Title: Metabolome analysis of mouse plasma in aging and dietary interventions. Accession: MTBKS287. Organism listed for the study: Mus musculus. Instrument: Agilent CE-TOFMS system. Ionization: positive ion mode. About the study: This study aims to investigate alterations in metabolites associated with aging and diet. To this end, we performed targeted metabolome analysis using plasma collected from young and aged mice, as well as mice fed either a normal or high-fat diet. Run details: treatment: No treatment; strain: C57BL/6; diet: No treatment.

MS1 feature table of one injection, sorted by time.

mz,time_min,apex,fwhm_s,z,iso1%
197.224,1.42,2.8e3,5,-,-
66.757,1.43,4.1e3,3,-,-
97.172,1.45,4.0e3,11,-,-
66.785,1.45,3.7e3,5,-,-
101.009,1.45,2.2e3,21,-,-
297.245,1.46,2.7e3,7,-,-
68.020,1.47,4.4e3,13,-,-
117.010,1.47,2.7e3,12,-,-
153.031,1.48,6.9e3,101,-,-
162.996,1.48,3.4e3,29,-,-
66.371,1.49,6.2e3,8,-,-
385.291,1.49,2.7e3,57,-,-
66.286,1.53,7.4e3,7,-,-
67.021,1.53,3.2e3,10,-,-
66.324,1.55,6.8e3,14,-,-
117.006,1.55,2.8e3,5,-,-
162.991,1.57,3.6e3,19,-,-
67.503,1.59,2.4e3,8,-,-
66.644,1.60,4.4e3,9,-,-
107.072,1.60,3.8e3,9,-,-
267.229,1.60,2.5e3,20,-,-
429.320,1.60,2.3e3,26,-,-
129.029,1.62,7.6e3,26,-,-
377.330,1.62,3.2e3,55,-,-
197.224,1.62,2.3e3,9,-,-
64.019,1.64,3.1e3,9,-,-
64.858,1.64,2.3e3,5,-,-
84.073,1.64,2.2e3,5,-,-
68.021,1.66,3.9e3,11,-,-
165.003,1.66,3.5e3,20,-,-
425.213,1.69,7.1e3,21,-,-
66.300,1.70,7.2e3,5,-,-
182.038,1.72,2.7e3,10,-,-
64.016,1.73,3.0e3,23,-,-
66.409,1.74,6.1e3,10,-,-
129.033,1.77,7.8e3,14,-,-
67.408,1.78,2.5e3,7,-,-
425.220,1.79,6.6e3,7,-,-
83.150,1.79,2.8e3,52,-,-
66.747,1.80,4.0e3,6,-,-
67.546,1.80,2.2e3,7,-,-
67.531,1.82,2.1e3,7,-,-
68.023,1.83,4.0e3,11,-,-
197.229,1.88,2.2e3,12,-,-
107.069,1.89,4.1e3,29,-,-
129.029,1.90,7.3e3,34,-,-
377.323,1.90,3.0e3,5,-,-
66.587,1.92,4.9e3,9,-,-
66.681,1.92,4.3e3,8,-,-
369.296,1.93,4.5e3,5,-,-
64.980,1.93,2.7e3,7,-,-
134.039,1.93,2.6e3,65,-,-
66.253,1.95,7.5e3,9,-,-
457.354,1.95,2.8e3,7,-,-
267.229,1.95,2.4e3,8,-,-
67.489,1.95,2.3e3,7,-,-
66.507,1.96,5.0e3,6,-,-
129.033,1.97,7.4e3,13,-,-
66.568,1.97,4.8e3,6,-,-
66.983,1.97,3.3e3,5,-,-
67.607,1.97,2.2e3,7,-,-
66.230,1.98,8.2e3,15,-,-
67.427,1.98,2.4e3,5,-,-
66.394,2.00,6.2e3,11,-,-
67.185,2.02,3.4e3,7,-,-
116.986,2.03,4.5e3,108,-,-
66.955,2.03,3.2e3,7,-,-
117.010,2.03,2.7e3,25,-,-
66.757,2.04,3.8e3,6,-,-
135.024,2.04,2.7e3,9,-,-
84.959,2.04,2.3e3,29,-,-
425.220,2.06,6.7e3,8,-,-
297.239,2.07,2.6e3,11,-,-
84.077,2.07,2.4e3,85,-,-
116.997,2.08,3.9e3,3,-,-
197.224,2.08,2.5e3,7,-,-
67.385,2.08,2.4e3,5,-,-
267.235,2.09,2.6e3,24,-,-
153.031,2.10,6.4e3,21,-,-
97.203,2.12,2.6e3,15,-,-
67.456,2.13,2.2e3,4,-,-
66.455,2.15,5.7e3,6,-,-
161.054,2.15,3.0e3,5,-,-
164.984,2.16,2.9e3,3,-,-
117.007,2.16,2.6e3,8,-,-
65.991,2.22,8.7e3,4,-,-
107.073,2.22,3.6e3,8,-,-
68.072,2.22,2.7e3,9,-,-
116.986,2.23,4.5e3,30,-,-
67.309,2.23,2.7e3,7,-,-
67.560,2.23,2.2e3,6,-,-
64.793,2.23,2.1e3,6,-,-
66.361,2.25,6.3e3,6,-,-
369.302,2.25,4.6e3,78,-,-
107.069,2.25,3.9e3,11,-,-
97.171,2.27,5.0e3,67,-,-
66.964,2.27,3.3e3,5,-,-
425.213,2.28,6.7e3,43,-,-
64.019,2.28,3.0e3,25,-,-
197.224,2.30,2.3e3,7,-,-
